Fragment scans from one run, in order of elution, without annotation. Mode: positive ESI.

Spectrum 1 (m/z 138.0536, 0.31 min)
#1 138.053/605
#2 110.057/220
#3 94.065/669
#4 93.055/999
#5 92.050/509
#6 81.936/132
#7 80.048/142
#8 79.043/466
#9 78.037/349
#10 72.938/67
#11 67.043/278
#12 66.039/430
#13 65.038/451
#14 60.986/85
#15 56.963/356
#16 55.933/820
#17 54.038/147
#18 53.038/295
#19 53.001/290
#20 52.946/361
#21 52.030/357
#22 51.023/157

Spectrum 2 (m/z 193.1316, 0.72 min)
#1 193.129/780
#2 178.080/38
#3 167.118/66
#4 166.088/50
#5 164.069/148
#6 163.002/94
#7 154.048/78
#8 153.086/35
#9 150.056/118
#10 148.051/175
#11 139.127/65
#12 136.096/267
#13 136.072/68
#14 135.091/999
#15 135.043/87
#16 127.032/42
#17 126.092/42
#18 125.066/73
#19 124.073/167
#20 124.034/53
#21 123.012/39
#22 121.072/99
#23 119.989/65
#24 108.050/66
#25 100.073/34
#26 97.964/36
#27 94.063/131
#28 92.049/89
#29 82.065/34
#30 81.043/50
#31 79.027/47
#32 78.034/39
#33 70.063/127
#34 69.030/48
#35 68.049/64
#36 58.064/40

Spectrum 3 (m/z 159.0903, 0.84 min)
#1 147.043/205
#2 144.039/158
#3 143.029/54
#4 133.052/81
#5 132.057/361
#6 132.037/246
#7 132.021/162
#8 131.035/999
#9 130.038/142
#10 127.029/192
#11 119.043/106
#12 119.009/48
#13 118.039/133
#14 117.030/534
#15 116.030/42
#16 114.066/58
#17 107.032/30
#18 106.045/253
#19 105.009/121
#20 104.022/47
#21 103.023/39
#22 100.993/95
#23 96.019/299
#24 93.035/38
#25 93.020/76
#26 85.089/70
#27 82.039/31
#28 78.009/102
#29 77.003/83
#30 68.027/47
#31 58.044/32
#32 53.018/149
#33 51.004/85

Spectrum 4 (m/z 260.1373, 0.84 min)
#1 245.094/112
#2 242.099/999
#3 227.078/97
#4 226.067/214
#5 225.071/198
#6 224.105/86
#7 224.053/86
#8 218.049/265
#9 206.975/79
#10 203.034/131
#11 202.051/142
#12 200.092/93
#13 193.069/121
#14 191.026/59
#15 177.962/98
#16 160.046/169
#17 145.037/60
#18 138.024/63
#19 137.078/209
#20 112.965/227
#21 57.049/162

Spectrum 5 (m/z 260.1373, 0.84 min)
#1 244.110/95
#2 243.106/261
#3 242.101/999
#4 230.100/157
#5 229.083/36
#6 228.081/107
#7 227.078/615
#8 226.072/192
#9 224.089/34
#10 221.076/34
#11 219.076/20
#12 218.053/49
#13 214.101/65
#14 202.074/27
#15 201.072/18
#16 200.090/34
#17 199.081/30
#18 198.083/30
#19 197.102/71
#20 183.859/30
#21 183.061/23
#22 174.060/65
#23 169.058/29
#24 165.044/25
#25 164.042/19
#26 161.053/43
#27 160.045/21
#28 159.058/19
#29 157.019/34
#30 154.062/38
#31 138.031/36
#32 132.016/81
#33 123.062/34
#34 115.025/60
#35 105.048/25
#36 68.972/21

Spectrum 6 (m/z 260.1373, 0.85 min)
#1 229.081/59
#2 228.073/79
#3 227.078/436
#4 226.069/999
#5 214.106/79
#6 212.085/78
#7 198.076/113
#8 197.067/57
#9 192.036/56
#10 189.067/54
#11 188.080/73
#12 186.048/134
#13 185.039/76
#14 184.056/74
#15 182.055/91
#16 172.070/73
#17 171.059/73
#18 162.016/74
#19 160.050/89
#20 159.038/150
#21 147.044/95
#22 144.054/113
#23 136.046/56
#24 135.022/56
#25 132.054/73
#26 123.072/68
#27 122.058/57
#28 121.050/61
#29 118.039/63
#30 116.026/94
#31 94.040/70
#32 93.017/72
#33 91.028/62
#34 80.025/120
#35 72.020/54
#36 55.033/60

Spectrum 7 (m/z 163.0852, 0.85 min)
#1 148.039/307
#2 147.065/985
#3 145.045/124
#4 138.066/220
#5 136.071/255
#6 136.053/333
#7 135.065/747
#8 134.059/215
#9 133.049/139
#10 124.071/144
#11 123.066/999
#12 122.061/778
#13 121.050/291
#14 120.053/211
#15 120.019/143
#16 119.009/130
#17 118.019/109
#18 110.070/203
#19 108.056/528
#20 108.019/340
#21 107.033/127
#22 107.022/145
#23 96.971/129
#24 96.024/138
#25 95.040/117
#26 94.044/130
#27 93.018/191
#28 91.031/196
#29 85.004/178
#30 82.045/173
#31 80.027/708
#32 68.028/251
#33 67.010/127
#34 56.029/163
#35 54.013/136
#36 53.019/107

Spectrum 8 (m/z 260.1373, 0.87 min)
#1 245.072/129
#2 243.084/99
#3 243.058/211
#4 242.097/999
#5 241.090/81
#6 234.085/70
#7 233.065/66
#8 230.098/243
#9 229.086/200
#10 227.078/212
#11 226.068/122
#12 224.084/140
#13 222.075/67
#14 218.058/227
#15 204.062/178
#16 202.050/83
#17 197.096/80
#18 192.069/71
#19 161.048/145
#20 160.046/274
#21 148.964/117
#22 144.012/235
#23 130.042/69
#24 126.028/171
#25 124.060/95
#26 87.998/87
#27 60.987/196

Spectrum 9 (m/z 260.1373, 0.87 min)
#1 240.081/47
#2 228.079/120
#3 227.076/525
#4 226.069/999
#5 225.074/34
#6 224.085/83
#7 212.054/45
#8 201.076/60
#9 186.071/48
#10 186.050/37
#11 185.043/58
#12 184.057/64
#13 183.058/86
#14 182.058/137
#15 181.043/34
#16 169.044/52
#17 166.035/35
#18 160.072/59
#19 160.047/60
#20 159.039/109
#21 157.048/43
#22 147.041/113
#23 146.035/36
#24 145.049/37
#25 138.029/90
#26 134.033/151
#27 132.060/49
#28 131.048/67
#29 130.038/43
#30 122.057/54
#31 110.032/56
#32 109.066/35
#33 94.041/49
#34 72.023/35
#35 66.024/43
#36 55.034/37

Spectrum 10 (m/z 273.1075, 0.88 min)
#1 258.079/698
#2 258.045/416
#3 256.077/809
#4 256.052/198
#5 255.072/534
#6 247.989/694
#7 246.004/134
#8 234.036/468
#9 233.149/244
#10 228.024/544
#11 227.999/579
#12 227.017/468
#13 216.054/473
#14 216.034/728
#15 214.013/392
#16 212.063/605
#17 201.035/296
#18 200.038/329
#19 194.989/400
#20 194.057/109
#21 190.021/509
#22 185.805/679
#23 174.066/372
#24 171.050/227
#25 166.027/999
#26 164.048/157
#27 162.059/872
#28 160.005/912
#29 158.026/436
#30 150.039/325
#31 141.038/364
#32 120.086/818
#33 119.031/288
#34 91.027/484
#35 84.935/307

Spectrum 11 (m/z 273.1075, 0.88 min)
#1 258.081/280
#2 258.049/202
#3 256.071/477
#4 255.085/170
#5 232.062/999
#6 230.109/245
#7 230.063/332
#8 228.057/190
#9 219.073/128
#10 219.040/145
#11 218.046/146
#12 216.046/520
#13 215.046/189
#14 214.060/298
#15 205.079/151
#16 205.014/151
#17 203.063/441
#18 202.051/150
#19 201.070/169
#20 200.979/248
#21 190.019/262
#22 172.966/128
#23 167.005/125
#24 165.031/180
#25 164.077/116
#26 164.042/255
#27 161.075/130
#28 160.066/165
#29 160.045/159
#30 150.048/140
#31 144.957/239
#32 130.018/190
#33 124.010/223
#34 109.049/240
#35 60.901/110
#36 54.014/189

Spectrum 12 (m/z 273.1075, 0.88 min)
#1 218.050/272
#2 213.071/143
#3 203.043/191
#4 202.041/567
#5 197.043/168
#6 189.105/145
#7 187.097/152
#8 186.063/182
#9 183.073/222
#10 182.077/172
#11 176.071/285
#12 175.058/177
#13 174.025/359
#14 171.036/223
#15 165.048/149
#16 164.039/261
#17 159.036/191
#18 152.024/180
#19 146.045/179
#20 146.029/254
#21 137.046/191
#22 132.032/300
#23 131.039/308
#24 130.038/405
#25 122.030/272
#26 120.029/172
#27 108.054/303
#28 106.026/262
#29 98.949/500
#30 93.018/999
#31 84.060/205
#32 81.964/290
#33 78.023/160
#34 73.060/148
#35 69.049/213
#36 68.025/175

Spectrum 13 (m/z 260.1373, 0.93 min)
#1 243.084/237
#2 242.100/999
#3 242.051/88
#4 231.110/57
#5 227.084/228
#6 225.078/198
#7 218.027/203
#8 217.079/105
#9 198.067/120
#10 196.058/369
#11 174.064/227
#12 164.046/217
#13 160.044/772
#14 155.053/103
#15 153.039/55
#16 138.032/58
#17 123.048/170
#18 70.044/384

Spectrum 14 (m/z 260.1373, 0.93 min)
#1 230.098/96
#2 227.074/705
#3 226.069/999
#4 225.080/85
#5 212.054/100
#6 200.064/122
#7 198.073/294
#8 183.061/228
#9 174.064/172
#10 173.039/153
#11 171.059/147
#12 161.053/212
#13 159.036/178
#14 157.049/99
#15 154.050/93
#16 144.051/101
#17 143.029/88
#18 141.026/115
#19 136.052/315
#20 134.036/150
#21 131.045/171
#22 120.052/207
#23 115.028/82
#24 114.007/152
#25 110.036/210
#26 108.027/127
#27 107.049/80
#28 107.024/501
#29 98.038/168
#30 96.023/134
#31 91.031/226
#32 70.044/224
#33 68.027/96
#34 65.016/201
#35 54.015/109
#36 53.019/165

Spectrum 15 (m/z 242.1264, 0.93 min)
#1 227.075/515
#2 226.068/890
#3 212.049/235
#4 199.093/172
#5 195.953/252
#6 187.070/317
#7 187.057/416
#8 185.078/315
#9 185.052/200
#10 184.059/308
#11 183.049/323
#12 182.032/313
#13 180.046/206
#14 171.073/188
#15 170.050/445
#16 169.047/470
#17 167.093/151
#18 160.085/261
#19 159.041/389
#20 148.040/295
#21 146.061/153
#22 145.044/199
#23 130.039/999
#24 127.028/236
#25 117.033/353
#26 115.027/698
#27 95.033/523
#28 91.030/293
#29 86.017/311
#30 84.936/218
#31 81.036/336
#32 81.022/269
#33 79.030/218
#34 77.015/511
#35 68.974/350
#36 53.018/316

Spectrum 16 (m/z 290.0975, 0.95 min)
#1 273.092/204
#2 273.052/256
#3 272.104/417
#4 271.085/312
#5 262.074/290
#6 261.047/137
#7 260.146/366
#8 248.059/61
#9 247.053/261
#10 231.000/421
#11 230.044/224
#12 205.073/91
#13 190.053/999
#14 189.024/342
#15 126.852/347

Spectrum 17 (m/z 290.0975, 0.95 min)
#1 274.082/124
#2 274.048/229
#3 272.062/86
#4 265.047/85
#5 264.055/66
#6 260.123/456
#7 260.068/190
#8 248.058/168
#9 247.042/119
#10 245.056/139
#11 232.121/65
#12 230.097/67
#13 221.097/95
#14 216.036/106
#15 210.022/73
#16 208.101/80
#17 201.115/116
#18 193.068/145
#19 192.079/69
#20 191.055/306
#21 190.054/999
#22 177.986/117
#23 172.066/77
#24 168.110/73
#25 164.058/118
#26 164.040/126
#27 158.940/68
#28 152.077/77
#29 149.041/112
#30 146.026/148
#31 134.031/149
#32 127.952/162
#33 121.050/85
#34 111.054/75
#35 86.037/251
#36 68.025/156

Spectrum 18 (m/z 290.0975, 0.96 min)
#1 260.123/999
#2 248.055/268
#3 229.057/57
#4 215.097/370
#5 215.050/210
#6 213.966/147
#7 208.090/184
#8 202.043/99
#9 199.042/260
#10 190.086/421
#11 189.073/834
#12 186.096/339
#13 186.079/121
#14 181.937/260
#15 179.056/232
#16 173.089/126
#17 172.982/192
#18 170.029/808
#19 165.017/276
#20 164.060/420
#21 163.055/537
#22 160.049/210
#23 156.042/307
#24 152.945/253
#25 150.023/380
#26 137.001/58
#27 134.032/536
#28 122.058/301
#29 121.043/188
#30 121.008/161
#31 117.992/272
#32 105.008/307
#33 92.036/399
#34 81.028/481
#35 69.012/58
#36 58.044/316

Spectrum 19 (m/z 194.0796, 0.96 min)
#1 168.060/29
#2 167.050/52
#3 165.035/26
#4 154.042/33
#5 142.040/30
#6 141.027/24
#7 140.023/37
#8 124.083/28
#9 124.048/71
#10 120.023/20
#11 115.027/105
#12 112.976/21
#13 110.033/34
#14 106.040/21
#15 98.022/23
#16 96.044/40
#17 94.040/27
#18 92.023/26
#19 84.053/32
#20 82.973/35
#21 82.042/39
#22 81.008/25
#23 80.025/36
#24 79.032/22
#25 77.013/47
#26 72.058/221
#27 72.018/24
#28 70.043/999
#29 68.027/24
#30 67.993/26
#31 67.020/33
#32 65.019/45
#33 56.031/30
#34 55.034/158
#35 54.020/57
#36 53.017/35

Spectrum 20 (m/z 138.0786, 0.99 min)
#1 122.040/179
#2 110.056/212
#3 109.051/854
#4 108.045/240
#5 107.037/314
#6 106.037/108
#7 96.043/84
#8 95.039/237
#9 94.038/109
#10 94.030/111
#11 93.023/107
#12 90.008/139
#13 89.015/66
#14 81.022/127
#15 80.029/185
#16 78.012/146
#17 70.047/97
#18 69.038/104
#19 68.027/928
#20 67.019/334
#21 67.006/78
#22 66.028/116
#23 66.011/177
#24 65.017/555
#25 63.002/258
#26 57.969/192
#27 57.032/216
#28 56.029/999
#29 55.031/93
#30 55.019/343
#31 55.001/147
#32 54.013/776
#33 53.021/81
#34 53.005/99
#35 52.008/110
#36 49.997/73

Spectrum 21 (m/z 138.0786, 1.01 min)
#1 124.090/323
#2 122.048/384
#3 120.022/144
#4 112.093/188
#5 112.055/286
#6 110.063/183
#7 109.057/984
#8 108.047/999
#9 97.030/285
#10 96.065/541
#11 96.055/684
#12 95.916/74
#13 95.042/555
#14 94.047/559
#15 81.916/234
#16 79.022/434
#17 70.047/433
#18 69.039/168
#19 68.032/256
#20 67.023/74
#21 66.016/81
#22 52.983/408

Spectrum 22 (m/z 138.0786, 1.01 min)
#1 122.991/55
#2 109.056/857
#3 108.050/27
#4 107.038/204
#5 101.024/150
#6 97.076/83
#7 96.024/142
#8 95.044/329
#9 94.048/115
#10 93.042/101
#11 93.024/110
#12 91.035/205
#13 87.002/103
#14 82.047/144
#15 81.038/94
#16 80.033/727
#17 78.966/62
#18 70.047/188
#19 69.019/233
#20 68.030/391
#21 67.023/530
#22 66.017/499
#23 65.021/71
#24 56.033/999
#25 55.919/49
#26 55.026/245
#27 54.019/452
#28 53.022/147
#29 52.000/378
#30 51.007/522

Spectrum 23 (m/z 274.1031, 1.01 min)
#1 259.100/35
#2 258.142/41
#3 258.063/41
#4 257.128/38
#5 257.104/63
#6 256.122/227
#7 241.101/178
#8 233.077/54
#9 232.073/92
#10 230.052/36
#11 228.074/103
#12 220.058/109
#13 217.096/50
#14 214.081/43
#15 212.092/74
#16 205.114/34
#17 204.070/51
#18 201.059/57
#19 196.067/136
#20 193.079/34
#21 187.035/82
#22 185.924/35
#23 176.075/43
#24 175.068/138
#25 174.067/999
#26 164.082/106
#27 164.051/32
#28 153.059/52
#29 149.034/51
#30 146.037/38
#31 145.060/52
#32 140.047/44
#33 134.045/32
#34 129.049/40
#35 122.043/66
#36 112.056/37

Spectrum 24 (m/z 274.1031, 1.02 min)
#1 245.133/135
#2 244.124/197
#3 241.105/286
#4 240.091/999
#5 239.070/218
#6 228.088/169
#7 222.072/188
#8 213.074/147
#9 211.100/147
#10 210.091/160
#11 208.081/151
#12 203.985/298
#13 199.068/240
#14 199.055/157
#15 196.075/205
#16 190.102/340
#17 189.033/270
#18 184.075/407
#19 184.053/359
#20 176.082/249
#21 168.062/169
#22 160.077/175
#23 158.061/259
#24 147.067/192
#25 146.044/194
#26 138.033/257
#27 135.073/202
#28 134.045/229
#29 132.050/146
#30 130.040/559
#31 118.995/157
#32 117.034/172
#33 108.066/133
#34 78.017/337
#35 69.051/399
#36 55.001/172

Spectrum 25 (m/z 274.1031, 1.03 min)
#1 262.078/16
#2 258.056/23
#3 257.108/67
#4 257.041/11
#5 256.139/123
#6 256.099/35
#7 247.102/84
#8 246.105/40
#9 244.112/77
#10 238.068/35
#11 232.073/48
#12 232.040/27
#13 231.073/66
#14 219.070/62
#15 218.060/41
#16 216.081/58
#17 215.107/27
#18 214.069/95
#19 213.158/27
#20 213.062/21
#21 212.094/107
#22 204.048/35
#23 203.064/33
#24 192.084/56
#25 181.070/29
#26 176.077/19
#27 175.073/97
#28 174.078/999
#29 168.123/38
#30 165.058/89
#31 164.051/53
#32 148.052/14
#33 140.002/39
#34 107.037/38
#35 97.054/64

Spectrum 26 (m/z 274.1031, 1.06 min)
#1 257.111/13
#2 256.076/11
#3 249.021/26
#4 246.096/59
#5 233.025/27
#6 232.087/13
#7 231.073/38
#8 218.056/20
#9 214.998/45
#10 214.090/42
#11 206.098/108
#12 202.086/15
#13 201.060/52
#14 200.057/36
#15 193.086/43
#16 192.079/56
#17 189.049/13
#18 177.117/57
#19 176.087/84
#20 175.078/97
#21 174.073/999
#22 173.066/18
#23 164.095/136
#24 150.820/12
#25 136.059/34
#26 127.020/69
#27 124.973/72
#28 97.017/67
#29 86.083/43
#30 57.060/84
#31 57.024/59

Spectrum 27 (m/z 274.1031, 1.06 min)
#1 202.022/676
#2 200.057/568
#3 200.029/999
#4 174.071/230
#5 170.103/41
#6 165.096/352
#7 164.092/794
#8 163.081/305
#9 138.079/393
#10 136.066/321
#11 128.000/622
#12 121.060/668
#13 116.047/538
#14 112.060/949
#15 108.068/473
#16 108.045/464
#17 107.033/385
#18 105.057/496
#19 94.052/237

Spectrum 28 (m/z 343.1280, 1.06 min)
#1 341.286/137
#2 327.151/387
#3 314.099/127
#4 284.089/778
#5 274.082/511
#6 218.065/622
#7 178.068/999

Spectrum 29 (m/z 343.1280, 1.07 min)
#1 326.069/281
#2 325.096/190
#3 316.088/249
#4 313.096/186
#5 304.039/139
#6 299.156/301
#7 299.121/172
#8 285.080/254
#9 279.149/282
#10 274.089/610
#11 273.074/755
#12 269.053/100
#13 258.101/210
#14 240.949/331
#15 222.027/233
#16 213.075/326
#17 213.050/999
#18 212.113/270
#19 195.050/346
#20 194.062/308
#21 183.075/127
#22 178.068/416
#23 164.063/154
#24 155.109/214
#25 154.072/254
#26 152.089/754
#27 132.027/184
#28 123.030/326
#29 122.058/246

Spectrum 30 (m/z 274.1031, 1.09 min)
#1 258.096/215
#2 256.133/558
#3 249.141/592
#4 246.065/158
#5 233.109/433
#6 232.117/215
#7 230.062/259
#8 220.118/313
#9 204.116/359
#10 178.065/263
#11 175.074/119
#12 174.073/999
#13 171.095/488
#14 141.077/516
#15 136.056/281
#16 124.067/111
#17 114.082/470
#18 107.038/724
#19 86.079/251

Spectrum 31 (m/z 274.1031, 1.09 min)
#1 259.128/90
#2 257.111/100
#3 248.215/32
#4 246.096/59
#5 229.994/49
#6 229.077/141
#7 218.054/292
#8 204.132/202
#9 203.086/155
#10 175.080/240
#11 174.071/983
#12 172.990/89
#13 171.096/489
#14 150.072/73
#15 148.033/50
#16 136.057/999
#17 126.074/96
#18 124.056/309
#19 120.070/185
#20 118.012/124
#21 107.034/188
#22 86.083/601
#23 84.067/254
#24 80.041/30

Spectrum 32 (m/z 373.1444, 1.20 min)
#1 328.140/107
#2 317.116/80
#3 300.115/47
#4 297.121/200
#5 269.292/189
#6 267.127/435
#7 257.099/991
#8 256.194/214
#9 256.080/152
#10 244.112/252
#11 244.092/323
#12 243.090/172
#13 242.137/279
#14 237.072/359
#15 229.097/160
#16 227.081/181
#17 226.045/78
#18 221.113/202
#19 215.077/106
#20 214.100/195
#21 212.066/120
#22 200.080/103
#23 188.068/216
#24 186.098/999
#25 184.087/73
#26 183.057/537
#27 174.056/182
#28 170.088/383
#29 163.083/221
#30 153.036/103
#31 147.050/65
#32 145.028/178
#33 139.034/109
#34 123.077/194
#35 121.060/418
#36 69.033/123

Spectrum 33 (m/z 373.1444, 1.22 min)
#1 373.148/999
#2 360.120/140
#3 358.161/20
#4 356.174/40
#5 356.149/15
#6 347.150/55
#7 301.158/5
#8 275.104/72
#9 274.900/6
#10 274.098/58
#11 269.098/59
#12 263.941/28
#13 260.124/18
#14 258.092/24
#15 258.064/44
#16 257.100/137
#17 213.082/36
#18 208.098/31
#19 187.050/32
#20 142.126/51

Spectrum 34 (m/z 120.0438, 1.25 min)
#1 120.047/999
#2 103.060/32
#3 93.056/73
#4 92.052/517
#5 80.053/15
#6 66.043/28
#7 65.041/54

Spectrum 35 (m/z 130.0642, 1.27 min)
#1 130.067/999
#2 128.051/95
#3 121.943/11
#4 118.064/8
#5 117.059/34
#6 115.053/15
#7 115.001/18
#8 106.034/10
#9 105.071/34
#10 105.050/12
#11 104.057/53
#12 103.055/426
#13 102.043/50
#14 91.052/6
#15 90.045/22
#16 79.056/21
#17 79.041/16
#18 78.044/54
#19 77.040/391
#20 73.030/53
#21 72.082/5
#22 60.083/47
#23 59.074/101
#24 58.067/131
#25 51.024/20

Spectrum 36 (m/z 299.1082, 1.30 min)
#1 284.068/42
#2 283.052/115
#3 282.171/110
#4 282.018/70
#5 274.097/128
#6 271.145/54
#7 269.037/124
#8 257.097/24
#9 254.134/27
#10 242.077/124
#11 238.073/60
#12 236.177/35
#13 232.081/57
#14 226.078/150
#15 217.097/166
#16 215.956/64
#17 215.033/78
#18 214.096/32
#19 214.039/205
#20 213.209/35
#21 213.035/999
#22 212.066/74
#23 200.027/83
#24 196.026/69
#25 195.025/548
#26 188.006/33
#27 170.997/91
#28 170.921/142
#29 167.081/27
#30 151.999/38
#31 150.052/67
#32 140.071/104
#33 138.026/189
#34 127.001/231
#35 123.007/123
#36 71.057/119

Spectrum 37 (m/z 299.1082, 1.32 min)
#1 299.106/999
#2 283.141/45
#3 281.119/112
#4 254.169/370
#5 239.139/77
#6 230.114/95
#7 229.051/41
#8 227.077/168
#9 217.091/291
#10 216.101/208
#11 213.070/308
#12 208.133/73
#13 195.065/324
#14 195.033/99
#15 183.088/44
#16 171.063/83
#17 148.071/123
#18 145.071/68
#19 97.932/274
#20 84.078/173
#21 72.085/30
#22 61.028/74

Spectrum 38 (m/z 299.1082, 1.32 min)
#1 299.109/552
#2 274.123/652
#3 270.156/266
#4 267.108/439
#5 265.133/145
#6 259.154/359
#7 254.003/271
#8 241.010/410
#9 239.009/147
#10 238.123/135
#11 228.987/184
#12 224.105/158
#13 214.069/239
#14 214.030/161
#15 213.084/763
#16 208.072/77
#17 195.055/639
#18 194.056/373
#19 182.061/304
#20 172.077/99
#21 169.083/263
#22 160.093/336
#23 156.054/415
#24 153.058/397
#25 152.067/209
#26 149.021/551
#27 148.068/244
#28 146.054/473
#29 144.077/278
#30 139.095/331
#31 134.058/554
#32 111.079/415
#33 108.040/999
#34 95.085/296
#35 86.092/200
#36 69.033/145

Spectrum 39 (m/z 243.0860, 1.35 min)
#1 243.084/999
#2 219.150/90
#3 217.131/220
#4 204.041/30
#5 203.069/83
#6 200.108/65
#7 198.060/53
#8 174.042/39
#9 172.078/41
#10 170.069/41
#11 160.070/149
#12 132.093/33
#13 121.082/23
#14 120.081/175
#15 111.936/56
#16 74.008/85

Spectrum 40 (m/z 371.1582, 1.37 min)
#1 356.194/418
#2 345.217/277
#3 341.035/772
#4 336.258/784
#5 326.063/999
#6 277.088/675
#7 253.105/935
#8 218.057/428
#9 202.081/801
#10 190.145/155
#11 187.068/761
#12 186.024/296

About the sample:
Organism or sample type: Antarctic bacteria
Acquired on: Agilent QTOF
Study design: Antarctic bacterial strains were grown in several culture media and exposed to elicitors (sodium nitroprusside, lipopolysaccharide, coculture) to activate silent secondary metabolite production. Ethyl acetate extracts were profiled by LC-QTOF-MS/MS and molecular networking, with uninoculated media as controls.
Treatment: untreated control
Medium: R2YE
Project: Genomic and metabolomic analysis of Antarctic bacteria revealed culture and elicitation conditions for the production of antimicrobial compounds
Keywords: Metabolome, Antarctic, Bacteria
